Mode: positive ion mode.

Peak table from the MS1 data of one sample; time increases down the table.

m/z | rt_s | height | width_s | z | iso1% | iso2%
307.017 | 60 | 1.7e1 | 4 | - | - | -
1179.230 | 60 | 1.2e1 | 3 | - | - | -
386.039 | 60 | 1.0e1 | 4 | - | - | -
495.017 | 60 | 5.1e1 | 5 | - | - | -
397.042 | 60 | 2.7e1 | 4 | - | - | -
105.114 | 60 | 1.5e1 | 4 | - | - | -
533.069 | 60 | 1.3e1 | 4 | - | - | -
602.093 | 60 | 1.2e1 | 5 | - | - | -
133.065 | 61 | 2.0e1 | 5 | - | - | -
433.020 | 61 | 1.9e1 | 5 | - | - | -
369.919 | 61 | 1.3e1 | 3 | - | - | -
368.012 | 61 | 2.3e1 | 6 | - | - | -
363.007 | 61 | 1.7e1 | 5 | - | - | -
874.078 | 61 | 1.7e1 | 5 | 1 | 82 | -
109.034 | 62 | 9.1e0 | 4 | - | - | -
324.012 | 63 | 2.0e1 | 3 | - | - | -
128.950 | 63 | 1.2e1 | 4 | - | - | -
141.963 | 64 | 2.3e1 | 7 | - | - | -
543.126 | 64 | 2.1e1 | 5 | - | - | -
334.970 | 66 | 1.4e1 | 10 | - | - | -
205.957 | 66 | 2.4e1 | 10 | - | - | -
231.975 | 66 | 1.5e1 | 4 | - | - | -
157.016 | 67 | 3.1e1 | 14 | - | - | -
530.051 | 67 | 1.4e1 | 2 | - | - | -
102.054 | 67 | 9.1e0 | 4 | - | - | -
361.993 | 67 | 1.9e1 | 4 | - | - | -
139.040 | 68 | 2.0e1 | 5 | - | - | -
219.103 | 68 | 1.2e1 | 8 | - | - | -
325.050 | 69 | 4.1e1 | 4 | - | - | -
276.121 | 70 | 5.3e1 | 5 | - | - | -
115.041 | 70 | 2.1e1 | 6 | - | - | -
406.989 | 70 | 1.4e1 | 2 | - | - | -
365.103 | 71 | 2.5e1 | 4 | - | - | -
189.042 | 71 | 2.3e1 | 6 | - | - | -
130.970 | 71 | 2.1e1 | 6 | - | - | -
259.968 | 72 | 1.5e1 | 8 | - | - | -
261.050 | 72 | 1.3e1 | 3 | - | - | -
114.976 | 72 | 1.0e1 | 13 | - | - | -
281.059 | 72 | 8.7e0 | 3 | - | - | -
130.056 | 73 | 2.7e1 | 2 | - | - | -
143.963 | 73 | 1.1e1 | 3 | - | - | -
129.018 | 73 | 1.6e1 | 4 | - | - | -
143.038 | 73 | 1.3e1 | 3 | - | - | -
134.049 | 73 | 9.1e0 | 5 | - | - | -
158.966 | 74 | 3.3e1 | 5 | - | - | -
277.113 | 75 | 3.8e1 | 4 | - | - | -
152.059 | 76 | 2.5e1 | 5 | - | - | -
128.957 | 76 | 2.0e1 | 10 | - | - | -
397.038 | 76 | 1.6e1 | 4 | - | - | -
145.931 | 76 | 1.3e1 | 4 | - | - | -
247.048 | 76 | 2.3e1 | 3 | - | - | -
130.971 | 77 | 2.6e1 | 15 | - | - | -
157.019 | 77 | 2.1e1 | 8 | - | - | -
145.965 | 77 | 1.0e1 | 5 | - | - | -
171.035 | 77 | 8.6e0 | 5 | - | - | -
346.974 | 78 | 1.4e1 | 3 | - | - | -
136.065 | 78 | 4.3e1 | 3 | - | - | -
217.962 | 78 | 1.2e1 | 4 | - | - | -
263.019 | 79 | 3.8e1 | 2 | - | - | -
124.039 | 80 | 1.7e1 | 3 | - | - | -
128.955 | 81 | 2.9e1 | 13 | - | - | -
143.036 | 82 | 2.1e1 | 7 | - | - | -
227.018 | 82 | 1.5e1 | 3 | - | - | -
129.023 | 83 | 1.3e1 | 3 | - | - | -
275.998 | 84 | 1.4e1 | 3 | - | - | -
113.027 | 84 | 1.4e1 | 4 | - | - | -
115.039 | 85 | 1.8e1 | 8 | - | - | -
104.056 | 85 | 3.5e1 | 4 | - | - | -
158.965 | 86 | 4.7e1 | 10 | - | - | -
320.150 | 87 | 1.8e1 | 4 | - | - | -
141.021 | 88 | 4.3e1 | 3 | - | - | -
130.054 | 88 | 2.1e1 | 15 | - | - | -
257.948 | 88 | 1.8e1 | 3 | - | - | -
187.029 | 88 | 1.4e1 | 2 | - | - | -
413.107 | 88 | 1.0e1 | 4 | - | - | -
449.973 | 88 | 5.2e1 | 2 | - | - | -
673.179 | 88 | 5.2e1 | 2 | - | - | -
143.036 | 88 | 4.9e1 | 3 | - | - | -
125.026 | 88 | 4.4e1 | 4 | - | - | -
222.062 | 88 | 4.3e1 | 3 | - | - | -
308.092 | 88 | 2.8e1 | 4 | - | - | -
123.010 | 88 | 1.5e1 | 3 | - | - | -
643.178 | 88 | 1.4e1 | 6 | - | - | -
363.549 | 88 | 1.3e1 | 2 | - | - | -
223.068 | 88 | 9.1e0 | 4 | - | - | -
406.147 | 89 | 3.9e1 | 3 | - | - | -
405.994 | 89 | 3.4e1 | 3 | - | - | -
349.069 | 89 | 1.1e1 | 8 | - | - | -
215.021 | 89 | 4.3e1 | 3 | - | - | -
391.991 | 89 | 2.8e1 | 3 | - | - | -
175.027 | 89 | 2.4e1 | 2 | - | - | -
451.984 | 89 | 1.9e1 | 3 | - | - | -
278.570 | 89 | 8.1e0 | 5 | - | - | -
452.999 | 90 | 2.8e1 | 4 | - | - | -
201.960 | 90 | 2.7e1 | 5 | - | - | -
248.036 | 90 | 2.4e1 | 3 | - | - | -
514.123 | 90 | 1.4e1 | 5 | - | - | -
382.038 | 90 | 1.0e1 | 4 | - | - | -
392.987 | 90 | 8.9e0 | 4 | - | - | -
346.136 | 90 | 4.3e1 | 4 | - | - | -
332.136 | 91 | 2.5e1 | 4 | - | - | -
175.112 | 91 | 2.0e1 | 5 | - | - | -
115.044 | 91 | 9.1e0 | 4 | - | - | -
120.069 | 92 | 1.0e1 | 9 | - | - | -
242.992 | 92 | 1.0e1 | 4 | - | - | -
169.018 | 93 | 1.0e1 | 3 | - | - | -
145.935 | 94 | 1.3e1 | 5 | - | - | -
130.053 | 94 | 5.2e1 | 5 | - | - | -
129.020 | 94 | 2.3e1 | 3 | - | - | -
186.960 | 94 | 1.2e1 | 7 | - | - | -
170.082 | 95 | 2.3e1 | 5 | - | - | -
128.955 | 95 | 2.2e1 | 12 | - | - | -
538.137 | 95 | 1.2e1 | 4 | - | - | -
145.930 | 96 | 1.4e1 | 4 | - | - | -
228.969 | 97 | 3.4e1 | 4 | - | - | -
323.084 | 97 | 2.4e1 | 8 | - | - | -
322.586 | 98 | 3.4e1 | 6 | - | - | -
148.062 | 98 | 1.0e1 | 7 | - | - | -
322.592 | 98 | 3.4e1 | 7 | 1 | 32 | -
385.082 | 99 | 1.8e1 | 4 | - | - | -
538.126 | 99 | 1.4e1 | 7 | - | - | -
128.950 | 100 | 3.1e1 | 4 | - | - | -
130.968 | 100 | 3.3e1 | 8 | - | - | -
514.126 | 101 | 3.1e1 | 10 | - | - | -
385.090 | 101 | 1.6e1 | 6 | - | - | -
337.089 | 101 | 1.1e1 | 5 | - | - | -
158.007 | 101 | 1.3e1 | 10 | - | - | -
643.169 | 102 | 3.3e1 | 3 | - | - | -
322.586 | 102 | 2.7e1 | 5 | - | - | -
538.118 | 102 | 1.8e1 | 3 | - | - | -
172.062 | 105 | 1.0e1 | 8 | - | - | -
186.963 | 105 | 2.2e1 | 8 | - | - | -
143.962 | 105 | 1.9e1 | 14 | - | - | -
118.944 | 105 | 1.0e1 | 8 | - | - | -
114.973 | 105 | 9.1e0 | 5 | - | - | -
135.953 | 106 | 1.3e1 | 4 | - | - | -
117.939 | 107 | 1.8e1 | 12 | - | - | -
343.992 | 110 | 1.4e1 | 2 | - | - | -
387.992 | 110 | 1.1e1 | 3 | - | - | -
229.156 | 111 | 3.7e1 | 8 | - | - | -
145.935 | 111 | 1.9e1 | 3 | - | - | -
119.050 | 112 | 3.6e1 | 3 | - | - | -
166.065 | 112 | 3.0e1 | 3 | - | - | -
123.047 | 113 | 5.0e1 | 3 | - | - | -
189.961 | 113 | 3.7e1 | 3 | - | - | -
538.135 | 113 | 2.3e1 | 5 | - | - | -
298.572 | 113 | 2.3e1 | 4 | - | - | -
666.071 | 113 | 1.7e1 | 3 | - | - | -
361.014 | 113 | 1.4e1 | 4 | - | - | -
188.999 | 113 | 1.3e1 | 4 | - | - | -
130.051 | 113 | 4.1e1 | 5 | - | - | -
409.090 | 113 | 1.9e1 | 3 | - | - | -
152.061 | 113 | 1.3e1 | 3 | - | - | -
145.932 | 114 | 9.0e0 | 6 | - | - | -
241.156 | 114 | 3.3e1 | 11 | - | - | -
158.009 | 114 | 1.7e1 | 4 | - | - | -
199.945 | 114 | 1.2e1 | 4 | - | - | -
186.958 | 116 | 1.7e1 | 6 | - | - | -
111.020 | 117 | 9.1e0 | 5 | - | - | -
270.111 | 119 | 3.7e1 | 3 | - | - | -
241.160 | 119 | 3.1e1 | 7 | - | - | -
121.067 | 119 | 2.2e1 | 3 | - | - | -
114.968 | 119 | 1.3e1 | 3 | - | - | -
182.085 | 119 | 1.2e1 | 2 | - | - | -
219.138 | 120 | 2.9e1 | 2 | - | - | -
229.157 | 120 | 2.8e1 | 3 | - | - | -
102.013 | 120 | 1.0e1 | 3 | - | - | -
165.061 | 120 | 9.7e0 | 3 | - | - | -
195.915 | 120 | 9.1e0 | 4 | - | - | -
175.116 | 120 | 9.1e0 | 3 | - | - | -
128.953 | 122 | 4.0e1 | 15 | - | - | -
116.075 | 122 | 2.7e1 | 3 | - | - | -
260.202 | 122 | 9.1e0 | 4 | - | - | -
193.134 | 122 | 1.0e1 | 3 | - | - | -
284.104 | 123 | 3.2e1 | 3 | - | - | -
158.007 | 123 | 1.8e1 | 12 | - | - | -
114.972 | 125 | 1.4e1 | 6 | - | - | -
186.959 | 126 | 2.4e1 | 4 | - | - | -
246.145 | 127 | 1.2e1 | 4 | - | - | -
128.956 | 128 | 4.1e1 | 8 | - | - | -
111.021 | 130 | 1.3e1 | 5 | - | - | -
114.974 | 130 | 1.3e1 | 14 | - | - | -
158.007 | 130 | 2.1e1 | 7 | - | - | -
261.146 | 131 | 5.1e1 | 3 | - | - | -
130.970 | 131 | 4.3e1 | 19 | - | - | -
130.007 | 132 | 1.0e1 | 12 | - | - | -
171.152 | 132 | 9.1e0 | 4 | - | - | -
186.962 | 132 | 2.7e1 | 15 | - | - | -
481.110 | 132 | 1.4e1 | 4 | - | - | -
143.966 | 133 | 1.1e1 | 4 | - | - | -
139.021 | 134 | 1.2e1 | 6 | - | - | -
111.023 | 135 | 1.6e1 | 3 | - | - | -
160.082 | 136 | 1.6e1 | 4 | - | - | -
128.952 | 136 | 3.8e1 | 4 | - | - | -
239.107 | 137 | 1.0e1 | 3 | - | - | -
538.134 | 139 | 3.6e1 | 3 | - | - | -
140.050 | 139 | 1.4e1 | 4 | - | - | -
143.963 | 139 | 1.4e1 | 2 | - | - | -
141.964 | 140 | 3.8e1 | 9 | - | - | -
388.225 | 140 | 1.6e1 | 5 | - | - | -
